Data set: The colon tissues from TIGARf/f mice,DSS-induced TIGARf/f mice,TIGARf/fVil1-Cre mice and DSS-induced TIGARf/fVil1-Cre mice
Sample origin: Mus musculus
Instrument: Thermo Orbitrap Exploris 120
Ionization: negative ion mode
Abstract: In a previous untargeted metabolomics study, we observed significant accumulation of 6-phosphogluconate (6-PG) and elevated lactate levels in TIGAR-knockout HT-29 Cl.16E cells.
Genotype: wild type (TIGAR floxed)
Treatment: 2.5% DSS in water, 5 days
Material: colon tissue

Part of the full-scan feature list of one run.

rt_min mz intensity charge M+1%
5.84 128.0354 4.2e6 1 5
5.84 213.0129 1.4e6 1 6
5.85 134.0473 1.6e6 - -
5.90 237.0914 5.8e6 1 8
5.95 85.0043 1.4e6 1 2
6.00 146.9660 4.6e6 - -
6.03 221.0307 1.4e6 - -
6.04 567.0063 1.4e6 1 15
6.04 649.0094 1.4e6 - -
6.04 903.0055 1.4e6 1 24
6.04 731.0121 1.3e6 1 25
6.05 879.0441 1.4e7 - -
6.05 127.0013 3.1e6 - -
6.05 291.0073 2.5e6 1 11
6.05 1002.0487 2.0e6 2 78
6.05 961.5481 1.6e6 2 144
6.05 619.0194 1.6e6 1 23
6.05 985.0083 1.3e6 1 29
6.05 469.0289 1.1e8 1 14
6.05 551.0321 1.1e8 1 16
6.05 633.0352 7.7e7 1 19
6.05 715.0382 5.9e7 1 20
6.05 797.0413 2.3e7 1 25
6.05 1043.0503 4.6e6 - -
6.05 70.3377 3.8e6 - -
6.05 79.4493 2.8e6 - -
6.05 373.0101 2.3e6 1 20
6.05 537.0166 2.3e6 1 18
6.05 920.0459 1.8e6 2 57
6.05 701.0220 1.8e6 1 19
6.06 141.0169 3.4e8 1 4
6.06 305.0231 1.6e8 1 9
6.06 387.0256 1.5e8 1 11
6.06 223.0200 8.5e7 1 7
6.06 961.0471 1.0e7 1 23
6.06 455.0128 1.9e6 1 21
6.06 124.0017 1.8e6 - -
6.06 880.0475 3.2e6 - -
6.06 209.0044 1.2e6 - -
6.07 202.0788 7.0e6 1 12
6.07 203.0871 2.0e6 - -
6.07 1044.0533 1.3e6 - -
6.07 821.0021 1.7e6 - -
6.08 738.9993 1.2e6 1 25
6.12 143.9914 2.6e6 - -
6.13 146.9660 1.7e6 - -
6.14 119.0170 1.2e6 - -
6.14 221.0307 1.7e6 - -
6.16 134.0473 1.2e6 - -
6.23 146.9660 5.5e6 - -
6.38 88.0404 4.1e6 - -
6.42 212.0653 1.4e6 - -
6.43 283.1137 7.9e6 1 8
6.43 130.0622 7.3e6 1 4
6.43 89.0437 1.4e6 1 12
6.43 88.0404 4.0e7 1 0
6.43 85.0295 7.8e6 1 6
6.44 215.0398 2.1e6 - -
6.44 436.1647 1.2e6 1 17
6.44 129.0194 6.9e6 1 6
6.46 245.0432 2.9e6 1 6
6.69 146.9660 5.8e6 - -
6.70 74.0248 2.3e6 1 3
6.71 74.0248 2.2e6 1 3
6.86 242.0799 4.5e7 1 8
6.86 316.1167 2.8e7 1 11
6.86 145.0619 2.5e7 1 5
6.86 127.0514 4.4e6 1 6
6.86 402.1643 3.8e6 1 15
6.86 573.2196 2.4e6 1 23
6.86 299.1014 2.1e6 1 7
6.86 128.0354 1.2e6 1 7
6.87 313.1130 5.3e6 1 11
6.88 230.0395 5.7e6 1 7
6.89 146.9659 1.6e6 - -
6.92 101.0244 1.3e6 1 5
6.93 73.0295 7.8e6 1 4
6.93 117.0194 2.2e7 1 0
6.93 73.0295 8.2e6 1 4
6.93 99.0088 1.4e6 1 6
6.98 104.0353 1.5e6 1 3
6.99 161.0456 3.7e6 1 7
6.99 179.0561 3.3e7 1 7
6.99 239.0772 5.5e6 1 9
6.99 215.0328 1.6e6 1 7
7.01 217.0030 1.8e6 1 8
7.08 214.0486 2.0e7 1 6
7.10 115.0037 1.8e6 1 5
7.10 71.0139 1.6e6 1 3
7.12 71.0139 1.4e6 1 4
7.18 146.9660 4.4e6 - -
7.25 174.0408 7.2e6 1 7
7.31 129.0194 1.6e6 1 6
7.31 174.0408 1.8e6 1 7
7.32 146.0459 1.0e8 1 6
7.32 128.0353 2.0e7 1 6
7.32 102.0561 1.3e7 1 4
7.32 315.0810 8.6e6 1 11
7.32 183.9707 1.5e6 - -
7.32 85.0295 1.2e6 - -
